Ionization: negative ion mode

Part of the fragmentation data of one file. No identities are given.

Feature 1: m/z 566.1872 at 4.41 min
mass	Relative
61.988	9999
202.079	707
566.187	961

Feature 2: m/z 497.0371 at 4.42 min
mass	Relative
497.037	9999

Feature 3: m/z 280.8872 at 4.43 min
mass	Relative
96.960	1384
126.905	7319
202.079	1158
280.887	9999

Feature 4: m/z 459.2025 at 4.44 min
mass	Relative
459.202	9999

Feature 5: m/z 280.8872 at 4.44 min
mass	Relative
126.905	1412
202.079	651
280.887	9999

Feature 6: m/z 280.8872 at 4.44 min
mass	Relative
126.905	1589
202.079	481
280.887	9999

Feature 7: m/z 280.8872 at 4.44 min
mass	Relative
280.887	9999

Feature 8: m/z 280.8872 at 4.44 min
mass	Relative
126.905	1572
202.079	276
280.887	9999

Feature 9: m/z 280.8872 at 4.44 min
mass	Relative
126.905	1421
202.079	715
280.887	9999

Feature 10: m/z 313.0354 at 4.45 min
mass	Relative
313.035	9999

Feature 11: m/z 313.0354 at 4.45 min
mass	Relative
269.046	9999
313.035	4533

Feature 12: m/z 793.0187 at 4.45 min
mass	Relative
88.114	524
202.079	274
713.061	2375
714.064	211
793.019	9999

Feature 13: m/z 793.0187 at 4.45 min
mass	Relative
88.114	518
713.062	2527
793.019	9999

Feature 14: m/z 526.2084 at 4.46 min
mass	Relative
203.059	1444
457.138	3423
526.209	9999

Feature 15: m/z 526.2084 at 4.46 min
mass	Relative
457.138	5239
526.209	9999

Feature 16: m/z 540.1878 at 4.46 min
mass	Relative
540.187	9999

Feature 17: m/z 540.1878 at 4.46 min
mass	Relative
540.188	9999

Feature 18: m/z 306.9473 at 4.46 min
mass	Relative
126.905	6767
262.958	3244
306.948	9999

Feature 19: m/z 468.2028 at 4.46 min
mass	Relative
468.203	9999

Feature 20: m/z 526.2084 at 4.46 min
mass	Relative
526.208	9999

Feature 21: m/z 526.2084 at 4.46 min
mass	Relative
123.009	976
203.059	1517
457.137	3811
526.208	9999

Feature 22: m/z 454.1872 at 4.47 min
mass	Relative
454.187	9999

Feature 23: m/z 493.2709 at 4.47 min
mass	Relative
493.271	9999

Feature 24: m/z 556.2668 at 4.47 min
mass	Relative
551.277	1429
556.267	9999

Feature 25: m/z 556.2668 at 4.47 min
mass	Relative
61.988	4101
247.109	9594
321.141	1798
424.200	9140
493.271	9999

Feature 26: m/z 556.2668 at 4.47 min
mass	Relative
61.988	4426
202.079	4023
247.109	8031
424.200	8891
493.271	9999

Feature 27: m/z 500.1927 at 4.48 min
mass	Relative
500.193	9999

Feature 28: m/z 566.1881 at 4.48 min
mass	Relative
566.188	9999

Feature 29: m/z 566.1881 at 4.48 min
mass	Relative
61.988	9999
566.188	3801

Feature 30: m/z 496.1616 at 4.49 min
mass	Relative
496.161	9999
